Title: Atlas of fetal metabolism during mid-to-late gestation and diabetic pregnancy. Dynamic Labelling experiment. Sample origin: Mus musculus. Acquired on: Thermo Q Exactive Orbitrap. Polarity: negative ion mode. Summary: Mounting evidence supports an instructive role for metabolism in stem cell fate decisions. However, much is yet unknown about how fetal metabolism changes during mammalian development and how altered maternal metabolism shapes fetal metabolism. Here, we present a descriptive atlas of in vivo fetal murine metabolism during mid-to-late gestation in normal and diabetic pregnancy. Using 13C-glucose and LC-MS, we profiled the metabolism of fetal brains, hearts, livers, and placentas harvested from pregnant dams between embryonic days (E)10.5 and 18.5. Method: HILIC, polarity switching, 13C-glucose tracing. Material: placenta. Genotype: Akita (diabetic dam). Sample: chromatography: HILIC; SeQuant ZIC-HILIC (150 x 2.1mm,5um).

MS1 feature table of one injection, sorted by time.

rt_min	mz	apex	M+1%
2.18	97.0281	1.3e4	-
2.18	426.9741	1.2e4	-
2.23	185.1106	2.5e4	-
2.23	166.0457	2.4e4	-
2.23	118.0495	1.7e4	-
2.23	126.0546	1.4e4	-
2.29	217.0165	1.6e5	-
2.29	206.9487	6.6e4	-
2.29	109.0281	4.6e4	-
2.29	417.9740	3.3e4	-
2.29	74.9894	2.6e4	-
2.29	132.8664	1.7e4	-
2.29	78.9655	1.3e4	-
2.29	125.0230	1.2e4	-
2.34	188.9380	1.7e5	-
2.34	194.0116	1.4e5	-
2.34	154.9459	1.2e5	-
2.34	184.9663	3.5e4	-
2.34	260.9279	2.0e4	-
2.34	192.0324	1.9e4	-
2.34	193.0607	1.5e4	-
2.34	302.0588	1.3e4	-
2.34	218.1114	1.3e4	-
2.40	140.9767	1.3e5	-
2.40	202.0497	8.7e4	-
2.40	177.0214	5.7e4	-
2.40	171.9589	4.6e4	-
2.40	96.9868	1.7e4	-
2.40	173.9560	1.6e4	-
2.40	368.0299	1.5e4	-
2.40	197.0217	1.4e4	-
2.40	162.0217	1.2e4	-
2.45	116.9330	2.0e4	-
2.45	360.8866	1.7e4	-
2.45	337.2010	1.4e4	-
2.45	125.8990	1.3e4	-
2.45	282.9097	1.3e4	-
2.45	96.9586	1.1e4	-
2.45	148.0390	1.0e4	-
2.51	252.0868	9.0e4	-
2.51	127.0498	3.1e4	-
2.51	320.8944	2.3e4	-
2.51	169.0161	1.8e4	-
2.51	277.0588	1.7e4	-
2.51	130.9297	1.4e4	-
2.51	133.0506	1.1e4	-
2.51	291.9102	1.1e4	-
2.51	210.0431	9.4e3	-
2.51	359.8904	9.1e3	-
2.57	198.0396	1.6e4	-
2.57	180.9594	1.2e4	-
2.57	263.0640	1.0e4	-
2.57	499.9189	1.0e4	-
2.62	241.0819	7.4e4	-
2.62	198.9530	3.9e4	-
2.62	133.9903	2.1e4	-
2.62	164.9850	1.7e4	-
2.62	280.9019	1.7e4	-
2.62	219.9386	9.5e3	-
2.67	233.0114	3.2e4	-
2.67	258.9202	2.3e4	-
2.67	226.0472	2.0e4	-
2.67	298.9125	1.4e4	-
2.67	149.0342	1.1e4	-
2.73	227.9960	9.6e4	-
2.73	203.0007	9.3e4	-
2.73	220.9350	3.5e4	-
2.73	158.0597	1.6e4	-
2.73	96.9834	1.6e4	-
2.79	151.0498	1.2e5	-
2.79	136.9900	1.9e4	-
2.79	134.9716	1.5e4	-
2.79	153.0542	9.4e3	-
2.85	132.0110	1.1e5	-
2.85	180.0323	4.9e4	-
2.85	122.0233	2.0e4	-
2.85	178.0530	1.5e4	-
2.85	136.0059	1.2e4	-
2.90	113.0342	5.4e4	-
2.90	179.0337	4.1e4	-
2.90	222.0759	2.2e4	-
2.90	195.0319	2.2e4	-
2.90	168.9978	1.9e4	-
2.90	208.0273	1.7e4	-
2.90	88.0107	1.3e4	-
2.90	186.0396	1.2e4	-
2.90	253.0910	1.2e4	-
2.90	150.0004	9.1e3	-
2.96	189.0326	1.3e5	-
2.96	155.0448	7.9e4	-
2.96	163.0702	4.7e4	-
2.96	177.0391	3.1e4	-
2.96	211.0147	1.8e4	-
2.96	143.0448	1.6e4	-
2.96	255.0968	1.5e4	-
2.96	165.0543	1.5e4	-
2.96	325.1062	1.4e4	-
2.96	191.1064	9.7e3	-
2.96	192.0775	9.6e3	-
2.96	115.0498	9.4e3	-
3.01	88.0390	1.3e5	-
3.01	240.0842	1.0e5	-
3.01	146.0808	7.3e4	-
3.01	203.1024	3.4e4	-
3.01	262.0663	3.1e4	-
3.01	180.0402	3.0e4	-
3.01	173.0918	2.7e4	-
3.01	166.0603	2.3e4	-
3.01	218.0911	2.2e4	-
3.01	218.1121	1.8e4	-
3.01	111.0549	1.8e4	-
3.01	322.0760	1.4e4	-
3.01	188.0551	1.4e4	-
3.01	286.8894	1.3e4	-
3.01	433.9475	1.3e4	-
3.01	215.0661	1.1e4	-
3.01	121.0645	9.9e3	-
3.07	227.0659	5.4e4	-
3.07	263.0431	4.4e4	-
3.07	133.0490	3.6e4	-
3.07	190.0166	2.5e4	-
3.07	393.9552	2.0e4	-
3.07	281.0883	1.9e4	-
3.07	147.0476	1.2e4	-
3.07	168.0803	1.2e4	-
3.12	110.9743	1.7e5	-
3.12	117.0178	1.2e5	-
3.12	129.0178	1.0e5	-
3.12	189.0027	5.3e4	-
3.12	187.9985	3.3e4	-
3.12	231.0433	2.8e4	-
3.12	120.9950	2.5e4	-
3.12	265.0403	1.6e4	-
3.12	256.0584	1.6e4	-
3.12	150.0215	1.5e4	-
3.12	204.0323	1.2e4	-
3.12	118.9562	1.1e4	-
3.12	151.0749	1.0e4	-
3.12	83.9608	1.0e4	-
3.18	238.0861	8.4e4	19
3.18	149.0454	5.8e4	-
3.18	255.0877	3.8e4	-
3.18	99.0073	3.2e4	-
3.18	191.0741	2.8e4	-
3.18	174.0547	2.0e4	-
3.18	100.0026	1.7e4	-
3.18	221.0807	1.5e4	-
3.18	310.1150	1.4e4	-
3.23	293.8977	4.4e4	-
3.23	126.9035	3.6e4	-
3.23	159.0285	2.9e4	-
3.23	198.9987	1.6e4	-
3.23	243.0798	1.5e4	-
3.23	161.0442	1.4e4	-
3.23	299.2582	1.1e4	-
3.28	135.0436	1.1e5	-
3.28	163.0385	1.0e5	-
3.28	105.0452	5.8e4	-
3.28	416.8404	5.4e4	-
3.28	151.0109	5.2e4	-
3.28	193.0809	4.7e4	-
3.28	203.0311	4.2e4	-
3.28	119.0487	3.1e4	-
3.28	112.9596	2.8e4	-
3.28	149.0545	2.7e4	-
3.28	257.0768	2.6e4	-
3.34	279.0669	6.0e4	-
3.34	374.2434	5.1e4	-
3.39	92.0295	2.2e5	-
3.39	310.8765	1.1e5	-
3.45	244.9046	1.9e5	-
3.45	89.0302	1.2e5	-
3.45	178.0165	1.2e5	-
3.45	222.0290	4.5e4	-
3.45	89.0903	4.1e4	-
3.45	292.1386	3.2e4	-
3.45	248.0529	2.4e4	-
3.50	192.0643	1.4e5	-
3.50	221.0109	1.3e5	-
3.50	270.9744	1.2e5	-
3.50	129.0153	9.4e4	-
3.50	276.0842	8.2e4	-
3.50	350.8687	6.5e4	-
3.50	432.8138	4.3e4	-
3.50	166.9559	3.6e4	-
3.50	359.1233	3.1e4	-
3.50	72.9916	2.5e4	-
3.56	114.0227	1.0e5	-
3.56	118.0292	9.1e4	-
3.56	201.0366	7.8e4	-
3.56	178.9326	6.7e4	-
3.56	80.0103	6.7e4	-
3.56	230.1133	3.8e4	-
3.56	350.1076	3.6e4	-
3.56	269.9777	3.3e4	-
3.61	90.0172	1.8e5	-
3.61	192.9967	8.3e4	-
3.61	138.0180	6.3e4	-
3.61	366.8424	6.1e4	-
3.61	155.0447	4.0e4	-
